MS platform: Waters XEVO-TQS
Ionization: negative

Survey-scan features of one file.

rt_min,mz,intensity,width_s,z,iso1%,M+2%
5.64,232.169,2.6e6,14,-,-,-
5.68,62.147,1.5e7,14,-,-,-
5.68,62.275,1.3e7,14,-,-,-
5.68,61.507,1.0e7,18,-,-,-
5.68,204.122,7.2e6,35,-,-,-
5.68,124.139,4.6e6,47,-,-,-
5.68,315.346,4.4e6,10,-,-,-
5.68,61.379,4.4e6,16,-,-,-
5.68,221.411,4.2e6,53,-,-,-
5.68,325.527,4.1e6,16,-,-,-
5.68,188.049,4.0e6,53,-,-,-
5.68,187.985,4.0e6,43,-,-,-
5.68,208.156,3.8e6,18,-,-,-
5.68,160.257,3.7e6,16,-,-,-
5.68,766.067,3.6e6,49,-,-,-
5.68,189.458,3.6e6,20,-,-,-
5.68,325.591,3.4e6,14,-,-,-
5.68,766.771,3.2e6,33,-,-,-
5.68,315.474,3.1e6,12,-,-,-
5.68,189.522,2.9e6,39,-,-,-
5.68,315.218,2.8e6,14,-,-,-
5.68,233.578,2.8e6,22,-,-,-
5.68,297.802,2.5e6,12,-,-,-
5.68,215.072,2.5e6,18,-,-,-
5.71,61.699,1.7e7,16,-,-,-
5.71,62.083,1.7e7,18,-,-,-
5.71,62.339,7.1e6,10,-,-,-
5.71,61.443,6.9e6,16,-,-,-
5.71,95.129,5.0e6,27,-,-,-
5.71,312.849,4.2e6,24,-,-,-
5.71,315.602,4.2e6,20,-,-,-
5.71,162.178,4.1e6,14,-,-,-
5.71,292.680,4.0e6,33,-,-,-
5.71,222.052,3.9e6,55,-,-,-
5.71,222.116,3.8e6,39,-,-,-
5.71,125.933,3.7e6,14,-,-,-
5.71,125.740,3.5e6,20,-,-,-
5.71,125.997,3.4e6,35,-,-,-
5.71,315.666,3.3e6,24,-,-,-
5.71,125.676,3.1e6,20,-,-,-
5.71,314.770,2.8e6,37,-,-,-
5.71,280.962,2.8e6,14,-,-,-
5.71,314.962,2.8e6,16,-,-,-
5.71,60.674,2.4e6,10,-,-,-
5.71,313.553,2.3e6,20,-,-,-
5.71,339.037,2.1e6,16,-,-,-
5.74,295.049,2.7e7,10,-,-,-
5.74,294.921,2.5e7,10,-,-,-
5.74,294.792,2.4e7,10,-,-,-
5.74,295.113,2.3e7,10,-,-,-
5.74,294.857,2.1e7,10,-,-,-
5.74,294.985,2.1e7,10,-,-,-
5.74,295.433,2.0e7,10,-,-,-
5.74,295.305,2.0e7,10,-,-,-
5.74,294.729,2.0e7,10,-,-,-
5.74,295.177,2.0e7,12,-,-,-
5.74,295.241,1.8e7,16,-,-,-
5.74,295.369,1.8e7,16,-,-,-
5.74,61.827,1.6e7,14,-,-,-
5.74,294.664,1.6e7,10,-,-,-
5.74,294.600,1.5e7,8,-,-,-
5.74,61.571,1.2e7,16,-,-,-
5.74,295.625,1.1e7,10,-,-,-
5.74,135.218,9.0e6,18,-,-,-
5.74,295.753,8.0e6,12,-,-,-
5.74,294.344,6.2e6,14,-,-,-
5.74,296.009,6.2e6,14,-,-,-
5.74,294.536,6.1e6,43,-,-,-
5.74,296.201,5.8e6,12,-,-,-
5.74,296.137,5.4e6,18,-,-,-
5.74,296.265,5.0e6,12,-,-,-
5.74,294.408,5.0e6,37,-,-,-
5.74,296.521,4.5e6,18,-,-,-
5.74,296.329,4.4e6,20,-,-,-
5.74,123.627,4.2e6,49,-,-,-
5.74,94.745,4.2e6,24,-,-,-
5.74,161.730,3.9e6,16,-,-,-
5.74,310.736,3.4e6,10,-,-,-
5.74,313.874,2.9e6,24,-,-,-
5.74,313.425,2.8e6,20,-,-,-
5.74,293.320,2.0e6,18,-,-,-
5.78,295.497,1.8e7,10,-,-,-
5.78,61.635,1.5e7,14,-,-,-
5.78,62.211,1.3e7,16,-,-,-
5.78,295.561,1.3e7,8,-,-,-
5.78,295.689,1.1e7,16,-,-,-
5.78,135.282,1.0e7,12,-,-,-
5.78,295.945,5.3e6,16,-,-,-
5.78,224.229,5.2e6,69,-,-,-
5.78,225.958,4.5e6,12,-,-,-
5.78,325.463,4.3e6,29,-,-,-
5.78,161.666,4.0e6,80,-,-,-
5.78,161.986,3.9e6,59,-,-,-
5.78,214.688,3.9e6,18,-,-,-
5.78,304.973,3.6e6,20,-,-,-
5.78,296.393,3.6e6,22,-,-,-
5.78,233.322,3.6e6,18,-,-,-
5.78,161.538,3.5e6,35,-,-,-
5.78,138.164,3.5e6,37,-,-,-
5.78,133.361,3.3e6,10,-,-,-
5.78,225.446,3.1e6,67,-,-,-
5.78,214.496,3.0e6,29,-,-,-
5.78,114.918,2.9e6,22,-,-,-
5.78,214.944,2.5e6,37,-,-,-
5.78,214.624,2.5e6,14,-,-,-
5.81,169.479,5.0e6,12,-,-,-
5.81,115.046,3.3e6,41,-,-,-
5.81,137.652,2.7e6,16,-,-,-
5.81,114.790,2.2e6,18,-,-,-
5.85,317.011,6.4e6,8,-,-,-
5.85,317.267,6.0e6,18,-,-,-
5.85,316.947,5.5e6,12,-,-,-
5.88,283.203,6.7e6,12,-,-,-
5.88,226.406,2.9e6,31,-,-,-
5.95,283.139,9.4e6,8,-,-,-
5.95,282.947,9.3e6,8,-,-,-
5.95,282.883,8.5e6,12,-,-,-
5.95,283.011,8.4e6,8,-,-,-
5.95,283.267,7.4e6,18,-,-,-
5.95,283.075,6.3e6,8,-,-,-
5.95,212.831,4.7e6,43,-,-,-
5.98,309.391,8.8e6,16,-,-,-
6.02,308.687,6.5e6,18,-,-,-
6.05,309.199,1.6e7,14,-,-,-
6.05,309.007,1.4e7,14,-,-,-
6.05,308.943,1.3e7,14,-,-,-
6.05,308.879,1.3e7,14,-,-,-
6.05,309.071,1.2e7,14,-,-,-
6.05,309.327,1.2e7,16,-,-,-
6.05,308.815,1.1e7,14,-,-,-
6.05,309.135,1.1e7,16,-,-,-
6.05,309.519,9.3e6,14,-,-,-
6.05,309.263,9.3e6,16,-,-,-
6.05,308.751,8.9e6,16,-,-,-
6.05,309.455,8.0e6,16,-,-,-
6.05,309.584,7.1e6,14,-,-,-
6.05,309.648,6.7e6,14,-,-,-
6.05,308.623,5.5e6,14,-,-,-
6.05,224.165,5.4e6,10,-,-,-
6.05,235.307,5.3e6,20,-,-,-
6.05,226.662,4.8e6,41,-,-,-
6.05,213.215,4.8e6,16,-,-,-
6.05,212.895,4.7e6,24,-,-,-
6.05,212.767,4.3e6,63,-,-,-
6.05,137.972,3.6e6,41,-,-,-
6.05,137.716,3.1e6,45,-,-,-
6.08,135.539,2.6e7,41,-,-,-
6.08,61.827,1.8e7,16,-,-,-
6.08,61.955,1.7e7,14,-,-,-
6.08,61.763,1.7e7,14,-,-,-
6.08,62.019,1.7e7,16,-,-,-
6.08,61.571,1.2e7,14,-,-,-
6.08,62.339,7.0e6,12,-,-,-
6.08,309.712,5.2e6,14,-,-,-
6.08,224.421,5.1e6,24,-,-,-
6.08,169.479,4.7e6,12,-,-,-
6.08,226.854,4.5e6,51,-,-,-
6.08,309.776,3.8e6,12,-,-,-
6.08,226.982,3.7e6,49,-,-,-
6.12,299.339,3.1e7,8,-,-,-
6.12,299.531,3.1e7,8,-,-,-
6.12,296.457,2.9e7,8,-,-,-
6.12,299.467,2.9e7,8,-,-,-
6.12,299.595,2.4e7,8,-,-,-
6.12,299.659,2.0e7,8,-,-,-
6.12,61.891,1.7e7,14,-,-,-
6.12,296.393,1.6e7,8,-,-,-
6.12,61.699,1.6e7,14,-,-,-
6.12,299.723,1.4e7,8,-,-,-
6.12,61.635,1.4e7,16,-,-,-
6.12,133.297,9.8e6,14,-,-,-
6.12,156.287,5.7e6,10,-,-,-
6.12,226.598,5.3e6,39,-,-,-
6.12,213.087,5.0e6,24,-,-,-
6.12,212.639,4.9e6,69,-,-,-
6.12,161.922,4.3e6,18,-,-,-
6.12,213.151,4.2e6,22,-,-,-
6.12,212.511,3.6e6,27,-,-,-
6.12,158.272,3.5e6,12,-,-,-
6.12,212.575,3.4e6,61,-,-,-
6.15,136.371,3.0e7,14,-,-,-
6.15,135.474,2.3e7,22,-,-,-
6.15,136.435,2.2e7,16,-,-,-
6.15,62.147,1.6e7,14,-,-,-
6.15,62.211,1.4e7,14,-,-,-
6.15,135.410,1.3e7,37,-,-,-
6.15,62.275,1.2e7,14,-,-,-
6.15,61.507,1.2e7,14,-,-,-
6.15,135.346,1.0e7,16,-,-,-
6.15,137.268,6.1e6,18,-,-,-
6.15,133.361,5.9e6,10,-,-,-
6.15,180.621,4.9e6,14,-,-,-
6.15,212.959,4.8e6,51,-,-,-
6.15,231.273,4.8e6,27,-,-,-
6.15,181.133,4.4e6,22,-,-,-
6.15,213.279,4.3e6,41,-,-,-
6.15,278.593,4.2e6,18,-,-,-
6.15,225.254,3.9e6,14,-,-,-
6.15,137.844,3.9e6,14,-,-,-
6.15,226.726,3.7e6,53,-,-,-
6.15,233.386,3.7e6,14,-,-,-
6.15,138.292,3.1e6,18,-,-,-
6.19,323.158,1.5e7,18,-,-,-
6.19,323.222,1.4e7,18,-,-,-
6.19,322.838,1.3e7,18,-,-,-
6.19,322.774,1.3e7,18,-,-,-
6.19,323.350,1.2e7,20,-,-,-
6.19,322.902,1.2e7,18,-,-,-
6.19,322.710,1.1e7,12,-,-,-
6.19,323.414,1.1e7,22,-,-,-
6.19,323.542,1.1e7,18,-,-,-
6.19,323.606,1.0e7,18,-,-,-
6.19,323.670,6.6e6,10,-,-,-
6.19,323.862,5.3e6,10,-,-,-
6.19,213.023,5.2e6,51,-,-,-
6.19,212.703,4.6e6,55,-,-,-
6.19,160.257,4.5e6,12,-,-,-
6.19,180.557,4.0e6,20,-,-,-
6.19,234.154,3.6e6,27,-,-,-
6.19,227.046,3.3e6,49,-,-,-
6.22,323.094,1.5e7,18,-,-,-
6.22,323.286,1.4e7,18,-,-,-
6.22,322.966,1.4e7,18,-,-,-
6.22,323.030,1.3e7,18,-,-,-
6.22,323.478,1.0e7,18,-,-,-
6.22,322.646,7.8e6,24,-,-,-
6.22,324.246,5.5e6,8,-,-,-
6.22,324.310,4.5e6,8,-,-,-
6.22,277.120,3.1e6,31,-,-,-
6.25,232.233,1.5e7,24,-,-,-
6.25,236.267,5.8e6,29,-,-,-
6.29,236.331,6.9e6,29,-,-,-
6.29,276.992,6.0e6,18,-,-,-
6.29,247.985,3.9e6,12,-,-,-
6.32,441.032,3.1e7,12,-,-,-
6.32,441.416,2.6e7,10,-,-,-
6.32,440.648,2.1e7,10,-,-,-
6.32,440.583,1.7e7,10,-,-,-
6.32,313.938,1.2e7,8,-,-,-
6.32,314.194,1.1e7,14,-,-,-
6.32,314.322,1.1e7,8,-,-,-
6.32,314.450,1.0e7,8,-,-,-
6.32,314.130,9.6e6,10,-,-,-
6.32,413.117,9.3e6,8,-,-,-
6.32,413.373,7.5e6,8,-,-,-
6.32,276.928,5.7e6,16,-,-,-
6.36,440.968,2.8e7,10,-,-,-
6.36,441.160,2.7e7,8,-,-,-
6.36,441.224,2.7e7,8,-,-,-
6.36,440.776,2.6e7,10,-,-,-
6.36,440.840,2.5e7,10,-,-,-
6.36,440.904,2.4e7,12,-,-,-
6.36,441.096,2.4e7,10,-,-,-
6.36,174.409,2.3e7,37,-,-,-
6.36,441.352,2.3e7,8,-,-,-
6.36,441.288,2.1e7,8,-,-,-
6.36,440.711,2.1e7,10,-,-,-
6.36,441.480,1.7e7,10,-,-,-
6.36,441.608,1.6e7,8,-,-,-
6.36,441.544,1.2e7,8,-,-,-
6.36,441.736,1.0e7,8,-,-,-
6.36,278.785,4.5e6,14,-,-,-
6.39,310.480,3.2e7,10,-,-,-
6.39,313.617,2.9e7,12,-,-,-
6.39,313.681,2.0e7,10,-,-,-
6.39,310.416,1.7e7,10,-,-,-
6.39,310.352,1.7e7,12,-,-,-
6.39,313.745,1.6e7,14,-,-,-
6.39,146.809,1.5e7,24,-,-,-
6.39,313.809,1.4e7,8,-,-,-
6.39,313.874,1.3e7,14,-,-,-
6.39,304.909,1.3e7,18,-,-,-
6.39,305.101,1.1e7,20,-,-,-
6.39,304.589,1.1e7,22,-,-,-
6.39,304.461,8.7e6,12,-,-,-
6.39,224.933,6.3e6,20,-,-,-
6.39,157.312,6.2e6,20,-,-,-
6.39,181.005,5.7e6,29,-,-,-
6.39,180.429,5.6e6,14,-,-,-
6.42,136.371,2.9e7,16,-,-,-
6.42,136.691,2.0e7,16,-,-,-
6.42,136.627,1.9e7,16,-,-,-
6.42,137.139,1.9e7,16,-,-,-
6.42,136.563,1.8e7,41,-,-,-
6.42,137.204,1.7e7,16,-,-,-
6.42,146.681,1.5e7,20,-,-,-
6.42,146.873,1.5e7,24,-,-,-
6.42,147.194,1.4e7,31,-,-,-
6.42,135.346,1.4e7,12,-,-,-
6.42,304.717,1.2e7,18,-,-,-
6.42,305.037,1.2e7,27,-,-,-
6.42,304.781,1.2e7,24,-,-,-
6.42,304.653,1.1e7,16,-,-,-
6.42,146.489,1.1e7,18,-,-,-
6.42,174.345,1.0e7,22,-,-,-
6.42,304.973,1.0e7,22,-,-,-
6.42,304.525,9.5e6,20,-,-,-
6.42,337.372,8.0e6,14,-,-,-
6.42,305.358,7.9e6,12,-,-,-
6.42,132.273,7.5e6,31,-,-,-
6.42,147.386,6.9e6,16,-,-,-
6.42,304.397,6.7e6,12,-,-,-
6.42,155.326,5.1e6,27,-,-,-
6.42,226.790,4.7e6,35,-,-,-
6.42,276.736,4.2e6,24,-,-,-
6.46,232.489,3.1e7,71,-,-,-
6.46,232.617,3.1e7,84,-,-,-
6.46,234.602,3.0e7,69,-,-,-
6.46,234.859,2.9e7,73,-,-,-
6.46,234.731,2.9e7,75,-,-,-
6.46,232.425,2.9e7,71,-,-,-
6.46,234.538,2.9e7,69,-,-,-
6.46,234.666,2.8e7,69,-,-,-
6.46,175.434,2.6e7,16,-,-,-
6.46,232.361,2.5e7,69,-,-,-
6.46,230.760,2.4e7,51,-,-,-
6.46,234.474,2.4e7,75,-,-,-
6.46,230.696,2.4e7,67,-,-,-
6.46,233.194,2.4e7,12,-,-,-
6.46,133.297,2.4e7,12,-,-,-
6.46,230.888,2.3e7,18,-,-,-
6.46,234.987,2.3e7,86,-,-,-
6.46,135.282,2.3e7,14,-,-,-
6.46,136.819,2.2e7,16,-,-,-
6.46,234.410,2.2e7,73,-,-,-
6.46,232.297,2.1e7,69,-,-,-
6.46,230.568,2.1e7,67,-,-,-
6.46,230.632,2.1e7,65,-,-,-
6.46,230.953,2.0e7,20,-,-,-
6.46,136.755,2.0e7,18,-,-,-
6.46,234.346,1.9e7,67,-,-,-
6.46,137.011,1.9e7,18,-,-,-
6.46,230.504,1.9e7,67,-,-,-
6.46,136.883,1.8e7,18,-,-,-
6.46,230.440,1.8e7,65,-,-,-
6.46,235.179,1.8e7,16,-,-,-
6.46,147.001,1.8e7,29,-,-,-
6.46,137.075,1.7e7,20,-,-,-
6.46,134.322,1.6e7,57,-,-,-
6.46,231.209,1.5e7,35,-,-,-
6.46,147.258,1.4e7,20,-,-,-
6.46,147.065,1.4e7,22,-,-,-
6.46,146.937,1.4e7,37,-,-,-
6.46,146.745,1.3e7,27,-,-,-
6.46,146.617,1.3e7,20,-,-,-
6.46,305.294,1.2e7,10,-,-,-
6.46,304.845,1.2e7,20,-,-,-
6.46,147.322,1.2e7,22,-,-,-
6.46,236.780,1.1e7,37,-,-,-
6.46,146.553,1.1e7,43,-,-,-
6.46,305.165,1.1e7,18,-,-,-
6.46,236.844,1.1e7,82,-,-,-
6.46,236.523,1.1e7,75,-,-,-
6.46,236.587,1.0e7,82,-,-,-
6.46,336.860,1.0e7,14,-,-,-
6.46,237.100,1.0e7,27,-,-,-
6.46,237.036,1.0e7,35,-,-,-
6.46,236.459,1.0e7,73,-,-,-
6.46,236.651,9.8e6,65,-,-,-
6.46,133.361,9.8e6,10,-,-,-
6.46,237.164,9.8e6,8,-,-,-
6.46,159.489,9.3e6,63,-,-,-
6.46,137.268,9.1e6,10,-,-,-
6.46,233.322,7.0e6,16,-,-,-
6.46,305.229,7.0e6,24,-,-,-
6.46,237.228,6.0e6,14,-,-,-
6.46,276.800,5.4e6,29,-,-,-
6.46,276.608,5.2e6,20,-,-,-
6.46,276.544,4.5e6,35,-,-,-
6.49,235.051,3.0e7,31,-,-,-
6.49,231.017,2.9e7,51,-,-,-
6.49,235.115,2.8e7,14,-,-,-
6.49,230.824,2.4e7,67,-,-,-
6.49,231.081,2.2e7,20,-,-,-
6.49,231.145,2.0e7,14,-,-,-
6.49,235.243,1.7e7,10,-,-,-
6.49,147.130,1.6e7,20,-,-,-
6.49,233.258,1.6e7,14,-,-,-
6.49,175.498,1.4e7,20,-,-,-
6.49,236.716,1.4e7,43,-,-,-
6.49,160.001,1.4e7,39,-,-,-
6.49,159.873,1.4e7,16,-,-,-
6.49,159.937,1.4e7,39,-,-,-
6.49,159.745,1.4e7,14,-,-,-
6.49,159.617,1.2e7,22,-,-,-
6.49,236.972,1.1e7,35,-,-,-
6.49,336.924,1.1e7,14,-,-,-
6.49,159.425,1.1e7,43,-,-,-
6.49,337.052,1.1e7,14,-,-,-
6.49,336.732,9.3e6,8,-,-,-
6.49,236.395,9.3e6,67,-,-,-
6.49,337.244,9.1e6,14,-,-,-
6.49,337.180,8.8e6,14,-,-,-
6.49,337.116,8.3e6,12,-,-,-
6.49,337.308,8.3e6,14,-,-,-
6.49,161.794,8.2e6,18,-,-,-
6.49,336.796,7.9e6,14,-,-,-
6.49,161.858,7.6e6,22,-,-,-
6.49,337.500,6.2e6,10,-,-,-
6.49,161.538,6.2e6,18,-,-,-
